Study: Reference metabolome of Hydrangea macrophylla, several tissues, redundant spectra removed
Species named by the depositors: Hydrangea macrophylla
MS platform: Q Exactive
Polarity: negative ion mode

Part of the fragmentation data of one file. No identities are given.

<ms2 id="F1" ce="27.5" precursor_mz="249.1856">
<Mz>59.0125 71.0123 148.1840 149.8412 177.0177 205.1588 205.1936 231.1760 249.1856</Mz>
<rel>4 1 1 1 1 5 1 1 100</rel>
</ms2>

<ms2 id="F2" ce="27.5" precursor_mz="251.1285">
<Mz>57.0333 81.0333 82.0366 97.0647 108.0205 123.0805 125.0961 126.0995 169.0861 187.0969 189.1277 207.1383 233.1178 251.1284</Mz>
<rel>4 96 2 12 2 8 100 5 4 3 2 2 4 99</rel>
</ms2>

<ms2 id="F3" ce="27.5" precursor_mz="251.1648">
<Mz>57.0332 59.0124 69.0333 71.0125 71.0490 79.9560 83.0489 85.0646 99.0439 179.1430 181.1220 191.1433 209.1181 251.1649</Mz>
<rel>7 1 10 1 4 2 1 2 16 1 1 1 2 100</rel>
</ms2>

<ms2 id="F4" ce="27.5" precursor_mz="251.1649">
<Mz>57.0332 65.9376 69.0332 71.0488 85.0283 85.0645 99.0439 118.8584 179.1437 181.1217 191.1422 217.0914 233.1183 251.1649</Mz>
<rel>7 1 9 4 1 2 15 1 1 1 1 1 1 100</rel>
</ms2>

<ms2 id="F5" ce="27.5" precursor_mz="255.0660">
<Mz>93.0332 143.0491 169.0649 181.0650 183.0808 196.0521 209.0600 210.0675 211.0757 212.0790 255.0660</Mz>
<rel>2 5 5 1 2 1 5 3 100 8 26</rel>
</ms2>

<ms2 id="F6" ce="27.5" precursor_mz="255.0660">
<Mz>93.0333 143.0492 167.0488 169.0650 193.0643 193.1227 196.0522 209.0600 210.0667 211.0757 211.1316 212.0790 237.0551 255.0660</Mz>
<rel>4 5 2 10 3 3 9 17 3 100 5 7 5 34</rel>
</ms2>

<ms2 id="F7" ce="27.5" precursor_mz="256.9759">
<Mz>93.0332 121.0282 123.0438 133.0288 149.0232 168.1022 177.0184 178.0220 256.9759</Mz>
<rel>1 2 2 3 2 1 100 5 8</rel>
</ms2>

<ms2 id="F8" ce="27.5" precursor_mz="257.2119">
<Mz>183.1743 207.1750 209.1905 211.2060 212.2094 239.2009 257.2119</Mz>
<rel>1 1 4 66 5 2 100</rel>
</ms2>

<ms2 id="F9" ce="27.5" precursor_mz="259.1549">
<Mz>53.9132 83.0487 84.0203 135.0447 163.1117 176.0391 209.1176 210.1208 227.1283</Mz>
<rel>2 4 5 3 4 3 100 7 12</rel>
</ms2>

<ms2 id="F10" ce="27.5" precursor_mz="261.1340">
<Mz>57.0332 59.0125 97.0646 123.0805 125.0961 126.0996 143.1067 169.0858 187.0967 188.1004 261.1342</Mz>
<rel>4 1 12 6 100 3 1 4 83 3 32</rel>
</ms2>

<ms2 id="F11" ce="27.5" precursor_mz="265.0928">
<Mz>57.0331 59.0125 71.0125 75.0075 85.0282 87.0076 89.0232 101.0232 103.0389 113.0232 119.0338 135.0476 191.0549 265.0929</Mz>
<rel>3 56 30 5 27 4 33 15 33 12 13 7 10 100</rel>
</ms2>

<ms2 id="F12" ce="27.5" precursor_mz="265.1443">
<Mz>57.0332 59.0124 95.0490 97.0646 109.0647 125.0960 163.1119 179.1432 185.1172 207.1017 223.1333 224.1366 247.1338 265.1443</Mz>
<rel>10 4 47 5 8 18 8 9 4 9 100 7 4 50</rel>
</ms2>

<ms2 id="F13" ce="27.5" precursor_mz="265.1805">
<Mz>57.0332 59.0124 71.0123 83.0490 96.9588 97.0647 113.0960 125.0958 139.1118 149.0965 163.1117 221.1905 247.1703 265.1805</Mz>
<rel>10 10 3 2 9 4 48 2 15 3 3 11 2 100</rel>
</ms2>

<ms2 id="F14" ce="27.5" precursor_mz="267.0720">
<Mz>59.0124 71.0125 85.0282 87.0074 89.0232 101.0229 113.0236 163.9006 168.2137 191.0555 267.0730</Mz>
<rel>21 20 22 17 10 9 24 6 7 100 43</rel>
</ms2>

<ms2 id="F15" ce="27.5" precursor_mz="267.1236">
<Mz>205.1226 223.1333 224.1368 267.1236</Mz>
<rel>1 100 7 12</rel>
</ms2>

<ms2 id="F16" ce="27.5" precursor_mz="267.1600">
<Mz>57.0332 69.0333 73.0279 81.0696 83.0490 111.0804 113.0596 133.1009 135.1168 137.0959 155.0704 179.1069 197.1180 267.1600</Mz>
<rel>21 34 6 4 16 10 6 5 18 4 8 48 12 100</rel>
</ms2>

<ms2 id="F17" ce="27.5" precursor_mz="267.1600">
<Mz>57.0332 69.0332 73.0282 81.0696 83.0489 111.0803 113.0596 133.1011 135.1168 137.0961 155.0704 179.1069 197.1177 267.1600</Mz>
<rel>23 38 5 4 20 10 5 6 17 6 7 52 16 100</rel>
</ms2>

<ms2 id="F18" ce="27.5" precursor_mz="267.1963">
<Mz>55.0176 57.0333 69.0333 71.0125 71.0489 80.0254 81.0332 83.0489 97.0647 195.1746 221.1903 223.2061 224.2094 267.1962</Mz>
<rel>2 1 5 1 13 1 1 1 1 2 4 100 7 59</rel>
</ms2>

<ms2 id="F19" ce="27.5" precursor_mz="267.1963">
<Mz>57.0332 59.0125 71.0126 95.0488 97.0645 101.0232 113.0960 121.0277 125.0596 143.0703 151.1117 249.1856 250.1892 267.1962</Mz>
<rel>4 5 2 2 10 2 8 2 2 35 2 35 3 100</rel>
</ms2>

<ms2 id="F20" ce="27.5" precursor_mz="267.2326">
<Mz>71.2172 226.2505 229.9182 267.2327</Mz>
<rel>1 1 1 100</rel>
</ms2>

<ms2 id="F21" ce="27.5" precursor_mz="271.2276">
<Mz>179.0817 221.1895 223.2055 225.2218 226.2252 253.2162 271.2278</Mz>
<rel>1 1 4 61 5 1 100</rel>
</ms2>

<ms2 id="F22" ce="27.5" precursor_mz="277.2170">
<Mz>59.0124 71.0125 194.9276 205.1579 233.1911 233.2263 277.2168</Mz>
<rel>3 1 1 1 1 1 100</rel>
</ms2>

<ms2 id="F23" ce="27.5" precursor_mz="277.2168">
<Mz>59.0125 71.0126 81.9518 152.9165 194.9271 194.9547 205.1588 233.1904 233.2275 275.2041 277.2168</Mz>
<rel>6 1 1 1 2 1 1 1 1 1 100</rel>
</ms2>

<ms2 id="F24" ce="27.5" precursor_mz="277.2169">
<Mz>59.0125 277.2170</Mz>
<rel>1 100</rel>
</ms2>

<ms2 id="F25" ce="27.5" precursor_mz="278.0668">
<Mz>69.9560 71.0124 88.0391 114.0185 115.0025 119.0490 132.0291 133.0327 145.0287 163.0390 234.0771 278.0673</Mz>
<rel>2 5 27 4 11 13 100 2 2 3 1 5</rel>
</ms2>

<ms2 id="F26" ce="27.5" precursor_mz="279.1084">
<Mz>59.0125 71.0125 71.0489 83.0124 85.0283 89.0231 99.0440 101.0233 101.0603 113.0232 117.0546 118.0586 119.0339 279.1084</Mz>
<rel>30 18 8 2 4 16 2 13 2 6 62 2 5 100</rel>
</ms2>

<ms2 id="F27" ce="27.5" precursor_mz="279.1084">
<Mz>59.0125 71.0125 71.0489 72.9918 83.0126 85.0282 89.0231 95.0125 99.0438 101.0232 113.0233 117.0546 119.0340 279.1084</Mz>
<rel>71 38 18 4 4 9 31 3 10 20 13 78 11 100</rel>
</ms2>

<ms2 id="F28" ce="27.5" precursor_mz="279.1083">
<Mz>59.0125 71.0125 71.0489 83.0126 85.0283 89.0231 99.0439 101.0231 113.0233 117.0546 119.0338 122.8933 243.0618 279.1083</Mz>
<rel>42 27 9 2 6 26 7 16 9 55 11 5 5 100</rel>
</ms2>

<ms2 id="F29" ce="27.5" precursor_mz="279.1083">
<Mz>59.0125 71.0125 72.9916 73.0281 85.0282 87.0076 89.0231 95.0129 99.0437 101.0232 113.0233 117.0547 119.0339 279.1082</Mz>
<rel>100 67 6 4 10 4 85 4 13 49 30 19 37 100</rel>
</ms2>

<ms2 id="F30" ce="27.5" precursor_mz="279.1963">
<Mz>57.0332 59.0124 83.0489 96.9587 99.0803 123.0804 125.0960 167.1073 179.1073 195.1375 235.1702 235.2060 261.1859 279.1963</Mz>
<rel>4 3 1 1 22 1 2 2 2 3 3 3 2 100</rel>
</ms2>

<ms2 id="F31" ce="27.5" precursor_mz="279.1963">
<Mz>59.0125 69.0337 72.9917 83.0493 85.0281 96.9590 99.0803 101.0233 121.1009 125.0962 139.1117 177.1638 233.1910 279.1964</Mz>
<rel>1 1 1 1 1 4 1 1 1 4 2 4 3 100</rel>
</ms2>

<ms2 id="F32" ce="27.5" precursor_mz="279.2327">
<Mz>59.0122 261.2205 279.2326</Mz>
<rel>1 1 100</rel>
</ms2>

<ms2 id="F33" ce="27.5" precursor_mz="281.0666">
<Mz>59.0124 119.0491 121.0282 133.0286 134.0363 135.0287 137.0234 139.0392 149.0598 163.0389 178.0263 193.0498 194.0531 281.0676</Mz>
<rel>2 2 2 1 44 3 8 3 14 1 32 100 4 2</rel>
</ms2>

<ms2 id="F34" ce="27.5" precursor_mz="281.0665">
<Mz>59.0125 72.9918 75.0075 87.0076 117.0182 119.0492 134.0362 135.0289 149.0598 163.0391 164.0425 178.0267 193.0501 281.0684</Mz>
<rel>6 5 22 24 41 62 24 59 8 100 5 13 50 7</rel>
</ms2>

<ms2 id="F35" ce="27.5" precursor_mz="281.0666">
<Mz>59.0125 87.0074 121.0283 133.0285 134.0363 135.0397 137.0233 139.0391 149.0598 178.0262 179.0305 193.0498 194.0534 281.0672</Mz>
<rel>1 2 2 1 47 2 10 3 17 37 1 100 4 2</rel>
</ms2>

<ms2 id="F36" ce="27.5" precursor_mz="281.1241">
<Mz>59.0125 71.0125 73.0283 83.0126 85.0283 89.0230 99.0074 101.0232 113.0234 119.0336 119.0701 159.0286 161.0444 281.1237</Mz>
<rel>84 100 21 11 31 50 10 77 36 15 10 8 35 44</rel>
</ms2>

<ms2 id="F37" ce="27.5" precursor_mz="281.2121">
<Mz>57.0331 59.0125 71.0124 85.0281 89.0232 99.0074 99.0808 101.0231 179.1429 195.1383 196.1420 263.2013 264.2047 281.2120</Mz>
<rel>1 7 3 1 1 1 3 1 1 20 1 19 1 100</rel>
</ms2>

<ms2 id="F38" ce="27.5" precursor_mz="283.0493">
<Mz>58.9948 59.0125 71.0125 73.0282 85.0282 87.0075 89.0231 101.0232 102.9847 113.0232 119.0340 161.0447 249.0612 283.0493</Mz>
<rel>22 8 11 3 5 11 5 5 100 4 2 5 5 19</rel>
</ms2>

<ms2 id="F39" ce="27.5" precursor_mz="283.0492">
<Mz>58.9947 59.0125 71.0125 73.0281 85.0281 87.0075 89.0231 101.0232 102.9847 113.0233 119.0342 161.0446 249.0613 283.0492</Mz>
<rel>22 9 11 3 5 11 6 5 100 5 2 5 6 17</rel>
</ms2>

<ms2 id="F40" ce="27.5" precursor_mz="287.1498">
<Mz>59.0126 91.0390 97.0645 151.1118 169.1224 170.1260 195.1018 213.1125 214.1155 287.1493</Mz>
<rel>2 2 3 16 100 4 5 20 1 21</rel>
</ms2>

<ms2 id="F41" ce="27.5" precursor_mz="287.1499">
<Mz>59.0125 89.0232 91.0387 97.0646 151.1118 169.1225 170.1259 195.1018 213.1126 214.1159 287.1497</Mz>
<rel>2 1 2 3 15 100 5 5 20 1 22</rel>
</ms2>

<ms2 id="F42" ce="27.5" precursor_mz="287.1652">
<Mz>59.0124 97.0646 102.0462 115.0543 117.0698 118.0730 119.0853 123.0804 125.0961 243.1744 269.1544 287.1651</Mz>
<rel>2 1 3 5 100 4 1 1 11 2 1 71</rel>
</ms2>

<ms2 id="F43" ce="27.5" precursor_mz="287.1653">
<Mz>97.0646 102.0462 115.0541 117.0698 118.0732 119.0853 123.0805 125.0961 143.0495 243.1750 269.1543 287.1652</Mz>
<rel>2 4 4 100 4 1 1 12 1 2 1 80</rel>
</ms2>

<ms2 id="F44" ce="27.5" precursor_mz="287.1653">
<Mz>59.0125 95.0489 107.0491 109.0646 121.0648 123.0804 135.0803 147.0806 149.0960 189.1277 243.1749 244.1781 269.1544 287.1649</Mz>
<rel>7 7 3 11 4 6 3 3 5 8 38 3 3 100</rel>
</ms2>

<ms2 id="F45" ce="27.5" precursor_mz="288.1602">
<Mz>59.0125 93.0334 108.0442 109.0283 119.0855 125.0961 134.0237 135.0316 136.0394 137.0233 137.0427 149.0477 176.0345 288.1604</Mz>
<rel>2 1 5 5 8 1 36 8 39 1 1 1 5 100</rel>
</ms2>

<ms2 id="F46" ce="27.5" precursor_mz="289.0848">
<Mz>57.0331 59.0125 83.0126 120.9954 125.0958 139.1120 163.1121 165.1276 191.1071 209.1175 210.1200 253.1079 254.1117 289.0844</Mz>
<rel>2 4 4 31 4 7 3 5 5 25 2 100 8 47</rel>
</ms2>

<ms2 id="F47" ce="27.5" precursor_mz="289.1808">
<Mz>59.0124 65.0382 97.0645 109.0648 119.0855 120.0886 123.0805 125.0960 149.0961 151.1121 233.1548 245.1904 271.1709 289.1808</Mz>
<rel>5 2 3 3 73 2 2 14 1 2 3 9 1 100</rel>
</ms2>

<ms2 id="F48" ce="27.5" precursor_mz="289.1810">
<Mz>59.0125 97.0645 109.0648 119.0855 120.0890 123.0803 125.0960 149.0960 151.1119 191.1438 233.1539 245.1906 271.1711 289.1808</Mz>
<rel>6 2 4 58 2 2 11 2 2 3 2 17 2 100</rel>
</ms2>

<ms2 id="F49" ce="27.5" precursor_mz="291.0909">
<Mz>68.0241 87.0074 89.0053 113.0419 119.0491 120.9954 145.0283 159.0839 160.0871 163.0391 164.0421 203.0739 247.1006 291.0904</Mz>
<rel>9 4 3 4 86 20 5 100 3 82 3 12 7 83</rel>
</ms2>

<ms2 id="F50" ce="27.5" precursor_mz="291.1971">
<Mz>57.0333 59.0123 68.0241 107.0854 111.0802 121.1009 125.0961 139.1118 167.1068 185.1175 199.1334 247.2060 273.1858 291.1964</Mz>
<rel>2 2 16 9 1 2 2 6 4 1 6 2 3 100</rel>
</ms2>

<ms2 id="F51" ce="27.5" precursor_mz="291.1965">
<Mz>68.0241 73.0282 74.0316 291.1964</Mz>
<rel>7 61 1 100</rel>
</ms2>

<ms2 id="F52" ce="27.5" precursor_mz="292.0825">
<Mz>59.0125 68.0241 69.8822 89.0233 101.0234 102.0547 119.0491 128.0342 131.0703 145.0285 146.0448 163.0391 274.0718 292.0830</Mz>
<rel>11 55 7 6 6 36 100 54 14 35 100 16 10 22</rel>
</ms2>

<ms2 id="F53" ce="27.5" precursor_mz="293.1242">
<Mz>59.0125 71.0125 72.9918 85.0282 85.0645 89.0232 101.0232 113.0232 113.0597 119.0338 127.0752 131.0703 173.0808 293.1241</Mz>
<rel>33 16 2 4 13 19 11 6 5 5 2 48 2 100</rel>
</ms2>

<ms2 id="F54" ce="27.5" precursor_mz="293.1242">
<Mz>58.0046 59.0125 71.0125 85.0282 85.0646 89.0231 101.0233 113.0232 113.0597 115.0756 119.0339 131.0703 173.0811 293.1242</Mz>
<rel>2 31 17 4 12 18 12 7 3 2 7 57 2 100</rel>
</ms2>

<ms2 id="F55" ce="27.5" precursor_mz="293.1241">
<Mz>59.0125 71.0125 85.0282 85.0646 89.0231 101.0232 113.0232 113.0596 115.0749 119.0337 127.0755 131.0703 173.0810 293.1241</Mz>
<rel>44 20 5 16 23 15 9 5 2 9 2 73 3 100</rel>
</ms2>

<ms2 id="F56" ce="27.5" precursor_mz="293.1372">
<Mz>59.0125 68.0241 96.9589 167.1435 183.1382 193.1225 211.1333 212.1371 233.1155 234.1182 275.1656 293.1372</Mz>
<rel>15 17 2 1 8 3 100 5 13 1 5 7</rel>
</ms2>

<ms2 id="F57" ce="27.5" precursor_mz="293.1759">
<Mz>59.0125 68.0241 99.0073 136.0883 177.0912 183.1384 192.1147 193.1590 194.1624 220.1465 221.1538 236.1049 249.1855 293.1757</Mz>
<rel>2 11 3 50 3 3 33 100 5 4 8 5 33 41</rel>
</ms2>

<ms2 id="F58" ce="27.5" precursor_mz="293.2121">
<Mz>59.0125 69.9562 69.9603 109.0646 113.0960 167.1058 183.1382 195.1381 211.1331 223.1335 256.1310 265.2168 275.2014 293.2121</Mz>
<rel>2 4 2 2 2 2 26 10 7 8 2 3 14 100</rel>
</ms2>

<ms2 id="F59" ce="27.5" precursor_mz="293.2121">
<Mz>57.0330 68.0241 69.0333 72.9917 83.0489 96.9588 107.0760 125.0964 139.1114 153.1270 191.1797 247.2059 275.2004 293.2120</Mz>
<rel>1 1 1 1 1 2 1 1 4 2 3 4 1 100</rel>
</ms2>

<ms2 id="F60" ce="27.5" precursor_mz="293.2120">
<Mz>59.0124 121.1011 125.0959 171.1018 172.1052 177.1641 183.1379 185.1177 211.1336 231.2110 275.2013 276.2050 279.9922 293.2120</Mz>
<rel>4 41 2 75 3 2 9 4 2 6 100 8 1 82</rel>
</ms2>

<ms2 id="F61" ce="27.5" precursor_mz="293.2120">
<Mz>59.0122 70.9257 70.9291 179.1432 195.1383 196.1452 205.1228 211.1331 223.1330 224.1385 228.1362 256.1312 275.2017 293.2120</Mz>
<rel>1 1 1 1 14 2 1 1 11 1 2 5 9 100</rel>
</ms2>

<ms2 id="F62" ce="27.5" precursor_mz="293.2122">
<Mz>68.0241 70.0077 151.1116 177.1276 178.1348 193.1592 221.1535 236.1054 249.2215 275.2014 293.2120</Mz>
<rel>1 1 1 4 1 1 1 1 3 1 100</rel>
</ms2>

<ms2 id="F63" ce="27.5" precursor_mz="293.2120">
<Mz>57.0332 59.0124 97.0645 109.0651 113.0960 121.1011 139.1115 167.1065 171.1013 179.1070 195.1384 249.2219 275.2014 293.2120</Mz>
<rel>6 3 1 1 25 2 2 2 3 2 5 2 6 100</rel>
</ms2>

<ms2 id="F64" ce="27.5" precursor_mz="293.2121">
<Mz>57.0331 97.0649 104.0274 123.0799 125.0960 141.1278 149.0960 185.1178 197.1176 275.2003 293.2120</Mz>
<rel>1 1 1 1 4 1 2 8 2 1 100</rel>
</ms2>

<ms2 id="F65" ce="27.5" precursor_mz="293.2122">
<Mz>59.0123 68.0240 71.0125 96.9588 99.0803 149.1324 193.1227 194.1275 211.1335 220.1461 221.1532 236.1048 265.2168 293.2118</Mz>
<rel>4 6 2 11 67 2 40 3 10 2 3 3 2 100</rel>
</ms2>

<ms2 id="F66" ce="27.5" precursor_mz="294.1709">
<Mz>59.0124 68.0240 85.0281 85.0646 162.1279 164.1434 190.1228 206.1549 208.1335 232.1701 233.1736 250.1805 276.1601 294.1707</Mz>
<rel>2 14 2 3 7 19 27 3 31 47 3 2 21 100</rel>
</ms2>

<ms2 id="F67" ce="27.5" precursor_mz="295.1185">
<Mz>57.0333 95.0490 111.0440 113.0597 115.0025 121.0647 133.0132 149.0963 165.0912 171.1174 189.1276 207.1383 251.1284 295.1184</Mz>
<rel>11 26 22 30 11 9 27 11 9 8 97 10 100 74</rel>
</ms2>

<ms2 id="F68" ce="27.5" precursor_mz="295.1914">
<Mz>59.0125 68.0239 123.0801 125.0962 141.0910 153.0915 171.1019 199.0963 200.1051 201.1116 233.1911 251.2010 277.1803 295.1913</Mz>
<rel>7 3 3 7 2 2 4 4 5 4 6 4 15 100</rel>
</ms2>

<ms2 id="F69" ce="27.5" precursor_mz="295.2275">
<Mz>59.0124 97.8863 113.0961 179.1437 195.1382 196.1420 251.2401 266.9053 277.2171 295.2277</Mz>
<rel>2 1 4 3 24 1 1 1 23 100</rel>
</ms2>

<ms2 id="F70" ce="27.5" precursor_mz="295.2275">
<Mz>57.0332 59.0125 125.0959 141.1272 171.1017 172.1049 233.2252 277.2171 278.2205 295.2277</Mz>
<rel>1 2 1 1 36 1 1 49 3 100</rel>
</ms2>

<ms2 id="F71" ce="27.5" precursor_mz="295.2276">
<Mz>57.0332 59.0124 99.0802 112.9977 140.1525 155.1434 171.1018 172.1051 183.1020 195.1383 251.2362 277.2169 278.2204 295.2276</Mz>
<rel>2 3 2 1 1 1 53 1 4 2 1 64 4 100</rel>
</ms2>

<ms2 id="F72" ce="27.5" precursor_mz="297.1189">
<Mz>59.0125 71.0125 73.0281 83.0124 85.0283 89.0232 101.0233 113.0233 119.0339 135.0653 161.0447 179.0552 237.0974 297.1190</Mz>
<rel>100 51 8 4 17 50 31 20 19 23 14 14 5 44</rel>
</ms2>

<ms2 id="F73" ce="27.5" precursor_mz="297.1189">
<Mz>59.0125 71.0126 73.0281 85.0283 89.0232 101.0232 113.0233 119.0340 121.0285 135.0441 135.0652 161.0450 179.0553 297.1182</Mz>
<rel>100 57 7 18 62 34 19 16 9 71 32 12 12 36</rel>
</ms2>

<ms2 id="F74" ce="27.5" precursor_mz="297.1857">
<Mz>59.0125 71.0125 89.0232 101.0230 113.0230 183.0112 198.1041 199.1123 213.0917 230.0938 279.2254 281.1553 282.1609 297.1854</Mz>
<rel>5 1 2 1 1 5 5 6 2 1 1 1 1 100</rel>
</ms2>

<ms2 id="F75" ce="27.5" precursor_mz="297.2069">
<Mz>59.0112 59.0146 71.0111 89.0216 101.0217 140.0817 171.1019 177.1275 195.1384 211.1321 235.2065 279.1963 280.1998 297.2072</Mz>
<rel>5 2 2 2 2 2 2 3 3 2 4 82 5 100</rel>
</ms2>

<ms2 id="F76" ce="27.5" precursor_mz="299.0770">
<Mz>93.0334 136.0152 137.0233 138.0267 299.0767</Mz>
<rel>4 3 100 4 7</rel>
</ms2>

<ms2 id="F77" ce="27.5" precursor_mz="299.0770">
<Mz>59.0124 71.0125 85.0282 93.0333 94.0366 101.0231 137.0233 138.0268 138.0550 299.0779</Mz>
<rel>1 3 1 61 1 1 100 3 6 1</rel>
</ms2>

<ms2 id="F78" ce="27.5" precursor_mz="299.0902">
<Mz>50.0104 69.9212 71.0126 93.0332 137.0233 203.1530 210.9018 221.8352 225.0443</Mz>
<rel>5 41 8 57 100 7 6 7 7</rel>
</ms2>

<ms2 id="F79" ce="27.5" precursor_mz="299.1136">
<Mz>58.0046 59.0125 71.0125 72.9918 85.0282 89.0231 101.0232 113.0233 119.0339 119.0487 137.0235 137.0601 138.0550 299.1145</Mz>
<rel>5 100 67 7 11 83 42 27 35 16 10 6 22 10</rel>
</ms2>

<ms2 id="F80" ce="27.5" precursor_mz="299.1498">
<Mz>59.0125 91.0386 97.0282 109.0647 125.0963 135.0806 142.0258 163.1118 181.1224 207.1019 208.1055 225.1125 226.1167 299.1500</Mz>
<rel>6 2 11 12 4 3 3 17 8 100 6 75 4 60</rel>
</ms2>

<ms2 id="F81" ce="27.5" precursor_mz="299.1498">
<Mz>59.0124 91.0388 97.0282 109.0647 110.0363 135.0805 142.0261 163.1119 181.1227 207.1019 208.1052 225.1127 226.1159 299.1498</Mz>
<rel>7 2 10 14 3 3 3 18 6 100 6 52 4 62</rel>
</ms2>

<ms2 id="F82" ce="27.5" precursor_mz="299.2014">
<Mz>59.0124 138.0551 217.0021 299.2012</Mz>
<rel>1 1 2 100</rel>
</ms2>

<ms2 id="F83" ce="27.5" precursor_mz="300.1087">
<Mz>59.0124 68.0128 69.8984 123.0315 124.0758 130.0863 138.0550 139.0586 152.0706 167.0580 180.0658 300.1087</Mz>
<rel>2 3 1 5 1 1 100 2 1 2 5 15</rel>
</ms2>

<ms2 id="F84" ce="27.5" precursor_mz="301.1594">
<Mz>123.0075 138.0312 139.0389 166.9078 204.0452 217.0712 285.1337 286.1358 301.1596</Mz>
<rel>2 1 1 1 1 2 1 2 100</rel>
</ms2>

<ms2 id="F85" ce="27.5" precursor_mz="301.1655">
<Mz>80.0255 81.0331 83.0489 121.0283 149.0233 163.1119 165.1275 191.1070 209.1175 210.1204 227.1286</Mz>
<rel>1 1 4 1 1 3 2 1 100 5 5</rel>
</ms2>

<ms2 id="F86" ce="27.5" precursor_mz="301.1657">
<Mz>81.0333 83.0489 84.0204 163.1119 165.1277 191.1068 209.1176 210.1210 227.1284</Mz>
<rel>1 5 1 4 2 1 100 5 6</rel>
</ms2>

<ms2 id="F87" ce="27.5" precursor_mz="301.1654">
<Mz>80.0255 81.0333 83.0490 163.1121 165.1276 191.1067 209.1176 210.1210 227.1284</Mz>
<rel>1 1 5 4 2 1 100 5 6</rel>
</ms2>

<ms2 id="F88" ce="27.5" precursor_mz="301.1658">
<Mz>134.9928 136.9722 159.0832 161.0630 203.0562 205.0350 215.0548 217.0715 218.0724 285.1345 286.1374 301.1659</Mz>
<rel>5 3 1 7 3 1 1 86 5 37 3 100</rel>
</ms2>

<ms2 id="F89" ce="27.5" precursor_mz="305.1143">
<Mz>82.0286 94.0285 96.0442 122.0362 122.0601 136.0392 138.0550 139.0586 218.0691 218.1178 233.0927 261.1242 287.1037 305.1140</Mz>
<rel>4 2 5 4 2 1 100 3 2 1 4 10 1 15</rel>
</ms2>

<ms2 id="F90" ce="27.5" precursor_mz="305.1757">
<Mz>71.0489 95.0490 109.0647 121.0648 135.0806 165.0912 189.1279 205.1590 233.1179 243.1749 249.1492 287.1651 288.1681 305.1755</Mz>
<rel>27 14 12 4 14 9 11 6 5 8 9 62 5 100</rel>
</ms2>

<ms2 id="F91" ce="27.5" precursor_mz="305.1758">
<Mz>59.0125 71.0488 73.0281 97.0646 99.0439 123.0805 125.0597 135.0807 141.0163 149.0964 243.1752 269.1541 287.1651 305.1757</Mz>
<rel>39 13 8 7 89 28 9 13 15 11 50 8 72 100</rel>
</ms2>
